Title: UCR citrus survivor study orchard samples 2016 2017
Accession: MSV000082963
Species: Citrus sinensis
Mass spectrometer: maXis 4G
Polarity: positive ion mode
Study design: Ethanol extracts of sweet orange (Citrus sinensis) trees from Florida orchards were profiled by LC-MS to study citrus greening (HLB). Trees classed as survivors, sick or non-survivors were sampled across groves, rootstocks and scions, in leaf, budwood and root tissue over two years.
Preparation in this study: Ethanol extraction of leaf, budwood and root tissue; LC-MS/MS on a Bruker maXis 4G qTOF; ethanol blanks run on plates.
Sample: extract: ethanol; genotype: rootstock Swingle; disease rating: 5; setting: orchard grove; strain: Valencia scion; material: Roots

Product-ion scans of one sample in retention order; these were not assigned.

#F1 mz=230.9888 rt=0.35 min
strong (>30%): 229.1523 230.9877 212.0129
medium (5-30%): 142.0859 189.0061 127.0310 229.0850 175.0370 153.0115 144.0078 185.0910 166.0048 188.0579 176.9992 116.0734 196.0797 221.0099 174.0687 142.0408 158.9948 176.0134 128.0342 139.0007 186.0028 120.0093 153.0686 166.9651 197.9871

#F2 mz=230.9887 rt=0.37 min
strong (>30%): 229.1510 230.9902 212.0054
medium (5-30%): 153.0114 189.0053 221.0117 127.0326 144.0058 158.9947 213.0527 160.0742 125.0786 176.0355 134.0025 154.0175 179.9925 162.9602 161.0307 185.0750 186.1057 160.0470 163.0047 168.1041 143.0892 169.9991 149.0962 181.9924 196.0633

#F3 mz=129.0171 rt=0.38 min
strong (>30%): 129.0164
medium (5-30%): 110.0037 84.0792 105.0194 111.0053 127.0106 84.0424
weak (<5%): 102.0177

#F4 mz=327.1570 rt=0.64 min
strong (>30%): 327.1596
medium (5-30%): 131.0705 149.0805 145.0506 271.0930 121.0269 241.0895 291.0087 277.0164 200.8845 259.1592 263.9070 138.0578 152.0427 155.0865 155.0041 158.0732 239.0653 275.1256 297.1091 243.9920 271.0325 297.0743 321.1863 202.0338 255.0647 292.0063 100.0457

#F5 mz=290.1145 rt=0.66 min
strong (>30%): 200.0855 290.1165
medium (5-30%): 274.0913 244.0798 202.1037 188.0901 232.0849 190.9730 141.0121 251.0733 246.1260 100.0744 268.0152 220.9380 276.0222 268.0656 288.1341 150.0700 254.9649 142.0868 165.0042 193.9337 199.1034 199.0641 248.1188
weak (<5%): 203.0491 208.0478 275.0970

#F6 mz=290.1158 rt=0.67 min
strong (>30%): 200.0839 290.1171 141.0096
medium (5-30%): 244.0770 246.1228 201.0885 274.0932 232.0792 203.0471 186.0601 185.0404 158.0581 185.0639 248.1240 168.9993
weak (<5%): 203.0007 263.0723 139.0878 163.0379 172.0612 173.0267 185.0002 186.9319 170.0783 243.0732 288.0495 134.0918 257.0683

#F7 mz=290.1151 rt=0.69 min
strong (>30%): 200.0853 290.1143
medium (5-30%): 244.0710 141.0109 185.0619 201.0853 202.0938 274.0893 270.9288 107.0644 185.0405 245.0717
weak (<5%): 127.0449 137.0635 122.0267 227.1554 176.9911 248.1290 271.0768 279.9223 128.0668 142.0109 154.1301 244.0228 207.0761 183.0667 247.1034 247.1291

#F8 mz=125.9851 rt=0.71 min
strong (>30%): 84.9587
medium (5-30%): 102.9647 105.0322 117.0862 84.9340 96.9834

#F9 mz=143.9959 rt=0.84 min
strong (>30%): 84.9590 125.9861 96.0640 97.0299
medium (5-30%): 143.9948 99.9555

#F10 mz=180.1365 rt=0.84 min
strong (>30%): 121.0623 97.9688 158.9714 169.0412 81.0314 161.2050 137.0215 158.0009 107.0495 156.8966 154.9074 95.9700 113.9810 130.9520 157.9738

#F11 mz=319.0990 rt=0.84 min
strong (>30%): 319.0985
medium (5-30%): 157.0478 199.0772 232.0067 203.0625 263.8166 121.0924 141.0514 169.0250 283.0285 315.0490 115.0527 217.0434 255.0470 257.0529 206.0628 212.0518 219.0772 228.0433 251.0613 290.0699 116.0680 302.0622 316.8902
weak (<5%): 125.0777 197.0850 205.0554 185.0091

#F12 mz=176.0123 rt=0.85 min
strong (>30%): 176.0125 155.0350 156.9575 102.9694
medium (5-30%): 113.0575 116.9733 158.0938 101.0565 103.0299 160.0513 157.9687 158.0014 134.9861

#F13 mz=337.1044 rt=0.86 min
strong (>30%): 337.1033
medium (5-30%): 335.0665 163.0387 335.1085 121.0116 315.1038 84.0790 163.1486 318.9567 317.8012 308.9057 204.1234 294.9189 276.9075 116.0713 175.9330 323.8912 256.1081 160.0490 289.0699 161.0799 235.0651 292.9088 307.0445
weak (<5%): 297.9150 301.1302 313.9290 317.9343

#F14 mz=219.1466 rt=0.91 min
strong (>30%): 160.0748
medium (5-30%): 161.0793 132.0978 125.9851 165.9804 209.9254 207.0085 84.9556
weak (<5%): 79.0492 145.0627 172.9213 143.0726 115.0484 150.9534 162.0044 131.0693 201.1091 142.0556 198.9659 203.0329 215.0229 132.0683 175.0184 200.9455 183.1318

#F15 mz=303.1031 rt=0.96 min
strong (>30%): 303.1056 259.0993
medium (5-30%): 181.0833 281.9188 182.0890 223.0388 263.9053 279.0056 272.0173 210.0932 247.9668 144.1023 158.9496 195.1028 240.1198 291.0381 224.1095 98.9706 138.0686 185.1288 221.0531 141.0502 169.0843 200.0813 275.9282 189.0372 232.1018 234.9291

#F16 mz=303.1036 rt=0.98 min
strong (>30%): 303.1039
medium (5-30%): 259.0961 229.0442 301.0923 260.0887 202.0816 286.9258 140.0072
weak (<5%): 168.0798 104.0521 177.0364 187.0417 280.0497 128.9965 215.1384 133.0963 210.0670 170.1005 182.1012 233.0693 301.1348 212.9831 103.0456 253.0999 131.0491 211.0661 262.9114 161.0598

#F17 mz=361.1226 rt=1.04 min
strong (>30%): 239.0640
medium (5-30%): 113.0339 199.1035 238.0224 299.8950 229.0903 239.0240 86.1017 257.0779 95.0213 185.0964 221.0583 296.0153 323.0175 127.0385 85.0248 195.0040 351.0429 147.0564 205.0791 151.0312 155.0430 347.1060
weak (<5%): 229.0034 230.0735 268.9888 313.8800 317.1154

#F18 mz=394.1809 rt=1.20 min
strong (>30%): 308.1450 394.1815
medium (5-30%): 290.1314 309.1479 146.0917 248.1173 308.0915 117.0645 152.0752 237.0733 299.0989 308.1906 171.0549
weak (<5%): 123.0079 392.1256 373.1152 197.0589 253.1000 256.0849 367.0774 271.0451 305.1470 272.1219 279.0315 309.1045 188.0990 242.0614 338.0536

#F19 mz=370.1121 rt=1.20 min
strong (>30%): 208.0590 370.1140 193.0361 261.0283 227.9917
medium (5-30%): 209.0614 284.0354 173.1201 243.0169 225.0045 246.0013 327.1529 209.9868 164.1012 207.0040 298.0026 225.0467 99.0432 315.1584 165.0391 167.0724 179.0747 299.0057 266.0266 314.1430 365.9736 114.1038 127.0285

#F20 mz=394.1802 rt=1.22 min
strong (>30%): 394.1845 308.1649
medium (5-30%): 309.1736 195.1356 234.0705 358.2375 85.0296 374.2146 218.1344 309.1461 392.1322 290.1632 272.1460 189.0910 144.0974 373.1232 281.0176 378.2529 203.0461 376.2521 281.1240 310.1758 214.0739 140.0467 201.0459 228.0573 303.1781 348.6515

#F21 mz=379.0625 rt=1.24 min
strong (>30%): 220.1157 379.0645
medium (5-30%): 147.0431 233.0282 202.1075 184.0941
weak (<5%): 90.0547 119.0491 169.0231 124.0718 142.0888 198.1129 233.1511 215.0138 217.0505 234.0324 100.0403 223.0306 116.0385 261.0667

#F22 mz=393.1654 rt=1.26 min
strong (>30%): 232.0962
medium (5-30%): 189.0761 233.0994 393.1703 190.0840
weak (<5%): 85.0264 148.0463 171.0627

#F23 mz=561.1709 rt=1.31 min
strong (>30%): 205.0958 188.0697
medium (5-30%): 146.0590 189.0725 206.0981 147.0439
weak (<5%): 159.0913 144.0778 170.0636 205.0521

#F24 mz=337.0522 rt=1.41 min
strong (>30%): 337.0509 147.0425
medium (5-30%): 148.0470 119.0497 177.0677
weak (<5%): 319.0666 215.1053 113.0707 127.0497 153.0284 256.0870 277.0744 215.0169 115.0824 144.0882 191.0913 225.1035 286.9185 289.1239 88.0398 185.0959 231.1003 233.0638 317.0221 187.0204 129.0628 207.9834 229.1018

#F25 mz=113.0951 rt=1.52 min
strong (>30%): 113.0956
medium (5-30%): 95.0865

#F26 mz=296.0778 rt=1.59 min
strong (>30%): 163.0381 273.0623
medium (5-30%): 264.0582 161.0161 164.0401 105.0323 112.9896 219.0164 237.0277 255.0169
weak (<5%): 110.9733 221.0368 274.0643 98.9774 203.0231 279.0143 255.0487 291.0204 143.0024 185.0105 242.0439 107.0499 149.0086 123.0441 201.0049 275.0564 119.0505 131.0188

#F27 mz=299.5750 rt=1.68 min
strong (>30%): 279.0609 193.0488
medium (5-30%): 270.0063 128.9852 270.0533 237.0247 227.0369 248.0483 251.0786 83.0495 127.0421 297.0569 133.0271 279.0049 288.0726 107.0810 164.1069 182.9898 277.0494 288.9962 219.0170 281.0564 285.0265 203.0231 255.0806 286.0521 236.9904 252.0937

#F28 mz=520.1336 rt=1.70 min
strong (>30%): 193.0484 520.1340 355.1008
medium (5-30%): 194.0511 501.1606 356.1060 215.0297 331.0970
weak (<5%): 129.0544 178.0260 133.0290 147.0646

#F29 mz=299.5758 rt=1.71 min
strong (>30%): 279.0663 193.0463
medium (5-30%): 175.0378 270.0826 280.1022 178.0838 175.1481 265.1105 297.0760 213.0627 136.0773 176.9995 221.0849 273.0442 196.1000 230.0882 112.9894 281.0368 152.9837 272.0907 275.2439 149.0951 271.1020 281.0819 107.0408 134.0618 137.0502 229.1559

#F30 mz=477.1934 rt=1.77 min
strong (>30%): 477.1930
medium (5-30%): 145.0263 475.1806 281.1020 475.2128 228.1077 167.0689 95.0874 168.0712 287.1136 341.1433 127.0350 134.0505 259.0957 413.8722 429.1146 114.9931 431.1738
weak (<5%): 220.0776 474.2392 178.1196 187.0807 267.0776 439.1014 398.1164 464.1867 157.0914 203.0104

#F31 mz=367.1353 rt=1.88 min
strong (>30%): 367.1381 207.0621 206.0796 263.1313
medium (5-30%): 187.1081 177.0285 131.0842 160.0932 188.0640 151.0730 205.1245 320.1482 157.0629 356.1372 189.0551 246.0373 126.9968 169.1044 147.0444 172.1370 349.1187 351.1090 140.0607 285.3065 348.1398 206.1251 333.1310 159.1172

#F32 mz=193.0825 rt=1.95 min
strong (>30%): 193.0825
medium (5-30%): 161.0361 105.0682 120.0801 149.0585 135.0639 150.0290 161.0637 93.0711 142.0761 176.0328

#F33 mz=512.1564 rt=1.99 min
strong (>30%): 229.0849
medium (5-30%): 391.1404 230.0883 175.0343 208.0587
weak (<5%): 201.0472 392.1428 176.0461 187.0368 229.0391 510.1596 509.1345 245.0784 509.1869 131.0504 193.0458 127.0406 510.4311 155.0823 161.0608 355.1117 494.1478

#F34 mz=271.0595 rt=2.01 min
strong (>30%): 202.0850 172.0753 256.1315 226.0822
medium (5-30%): 224.1085 144.0783 120.0815 206.0788 149.0942 229.0891 121.0811 202.0225 230.0767 184.0715 166.0858 176.0726 189.0052 249.0630 114.9499 129.0107 226.1200 253.1073 174.0883 219.0234 228.0651 225.1155 74.9651 160.0707

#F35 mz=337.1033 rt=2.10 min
strong (>30%): 337.1033
medium (5-30%): 159.1041 193.0515 295.0679 207.0656 165.0623 268.0335 140.1351 231.1269 327.0745 294.1181 294.9194 332.1025 202.9847 223.0794 239.1018 299.1070 203.0730 325.0784 190.0439 137.0267 284.0480 294.8907 237.0454 285.0576 287.0840 330.9434 130.1548

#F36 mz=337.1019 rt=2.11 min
strong (>30%): 337.1036
medium (5-30%): 335.0793 161.1312 260.0707 134.0538 246.0742 187.0486 199.0007 229.1161 300.1163 288.0677 301.1080 89.1048 141.1287 180.0635 202.0061 191.0488 119.0488 151.0608 219.0236 316.0921 237.1023 260.8890 314.1071 129.1027 276.9093 284.0651 203.0029

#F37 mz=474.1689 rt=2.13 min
strong (>30%): 185.0970 430.1790 474.1693 127.0306
medium (5-30%): 431.1791 186.1025 203.0704 126.0236 223.0574 245.0783 187.1005 230.0935
weak (<5%): 371.1043 432.1827 175.0368 204.0709 430.1301 125.0162 231.1010 170.0715 157.0660 128.0340 207.0558 224.0646

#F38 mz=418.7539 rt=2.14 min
strong (>30%): 418.7557
medium (5-30%): 114.0543 110.0718 116.0677 157.0674 189.1244 270.1420 263.9800 303.1490 123.1178 151.1173 222.0608 301.0597 164.1259 203.0640 271.0894 86.0572 348.0985 99.0456 249.1128 254.0778 296.1366 384.2196 121.0263 190.9487 397.1797 417.2009 153.1438

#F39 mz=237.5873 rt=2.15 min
strong (>30%): 203.0691 230.0946
medium (5-30%): 186.1054 127.0320 175.0370 187.0390 204.0735 231.0978
weak (<5%): 147.0411 187.1098 232.0919

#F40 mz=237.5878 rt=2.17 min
strong (>30%): 203.0703 230.0948 175.0383 127.0305
medium (5-30%): 186.1032 187.0372 231.0983 204.0752 176.0430 187.1067 147.0419
weak (<5%): 211.0709 236.0819 188.0417 188.1037 158.9960 232.1019 102.9237 128.0608 115.0514 219.0973 227.0933 131.0032 197.0616 219.1742 232.0824 235.0311 143.0496

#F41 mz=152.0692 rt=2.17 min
strong (>30%): 152.0688 134.0597
medium (5-30%): 129.0229 116.0477 135.0437 84.0122 116.9877 135.0646

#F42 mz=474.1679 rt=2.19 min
strong (>30%): 185.0969 430.1802 474.1625 225.1453 203.0673 431.1873 127.0320 207.1342
medium (5-30%): 186.1050 177.0512 121.0281 432.1787 145.0463 128.0344 175.0393 207.0621 125.0175 189.1257 281.0637 438.0924 209.0862 428.1605 472.1603 230.0873 330.1058 123.1140 222.1932 204.0710

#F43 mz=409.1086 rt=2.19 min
strong (>30%): 409.1107 323.0723
medium (5-30%): 121.0253
weak (<5%): 324.0747 187.1073 86.0968 325.9133 147.0511 305.0587 348.1295 190.0521 151.0346 194.0720 247.0882 393.1238 320.0871 191.0791 351.1174 401.0524 135.0461 242.0706 315.0874 407.0948 153.1953 255.0706 349.1692 361.0946 407.1498

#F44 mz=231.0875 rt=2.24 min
strong (>30%): 231.0913 229.0821 177.0029 186.9710
medium (5-30%): 188.0464 219.0633 200.0372 177.0522 197.1228 198.0669 208.0512 210.0371 201.0555 149.9801 163.1498 175.0393 213.0140 222.0842 195.0019 202.0903 187.0683 215.0310 159.0413 160.0437 201.0765 137.0893 124.0824 177.0322

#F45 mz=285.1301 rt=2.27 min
strong (>30%): 285.1305
weak (<5%): 265.1135 136.0478 225.1489 283.0708 264.0793 275.0770 145.0512 267.0474 219.0209 248.0479 135.0419 177.0029 85.0286 201.1592 95.0901 158.9973 226.0879 273.0667 210.0432 254.1083 261.0451 119.0833 206.0531 245.9395 250.0695 274.2558 267.1231

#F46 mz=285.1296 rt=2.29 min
strong (>30%): 285.1274
medium (5-30%): 198.0506 243.0531 173.0097 215.0600 242.0404 174.0549 260.0740 240.0659 244.0679 137.0583 257.0542 201.0145 222.1268 267.0353 237.0329 245.0868 199.0610 242.0840 158.9914 273.9094 263.0459 210.0561 171.9986 236.9738 152.0767 175.0189 191.0580

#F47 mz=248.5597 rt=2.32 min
strong (>30%): 151.0371 237.0512 203.0221 246.0579
medium (5-30%): 228.0355 179.0199 233.0331 161.0103 221.0349 98.9621 198.0977 201.0378 192.0603 129.0669 137.0926 218.0763 119.0847 177.0087 149.0910 129.0535 185.0123 238.1072 228.9178 239.0424 159.0786 160.0242 131.0483 152.0441

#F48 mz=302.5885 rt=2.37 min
strong (>30%): 105.0308 298.0735 237.0259 219.0165 279.0363 177.0080 200.0402 224.1072 301.0647 191.0373 280.0618 158.9984 116.9858 259.0921
medium (5-30%): 199.9940 159.0199 178.0424 203.0671 197.0589 225.1078 261.0294 170.0346 91.0492 190.0271 87.0351 207.0181 155.0321 168.0077

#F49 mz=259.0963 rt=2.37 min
strong (>30%): 259.0970
medium (5-30%): 229.0476 205.0469 217.0508 234.9466 213.0597 252.9458 189.0542 119.0838 219.0562 203.0681 159.1140
weak (<5%): 177.0574 142.0844 243.9494 227.0640 246.1235 177.0073 202.0850 243.0727 176.1773 202.0276 232.0522 171.0374 156.0499 219.0115 237.1076 229.0185

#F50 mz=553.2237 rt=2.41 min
strong (>30%): 553.2261 467.1888
medium (5-30%): 468.1928 407.1683 176.0707 449.1749 469.1931
weak (<5%): 229.0806 304.0252 393.0748 467.1127 247.1337 207.0644 550.2037 203.1855 541.2133 223.0917 230.0873 306.0348 537.1583 194.1213 407.1266 307.1063 223.0715 264.1084 526.9983 185.0368 377.1502

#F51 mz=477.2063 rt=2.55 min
strong (>30%): 183.1113 165.1019
medium (5-30%): 477.2068 345.1651 115.0378 133.0481 184.1142 166.1048 97.0259 209.1528
weak (<5%): 163.0557 85.0273 145.0475 227.1628 346.1647 259.0782 137.1077 127.0380
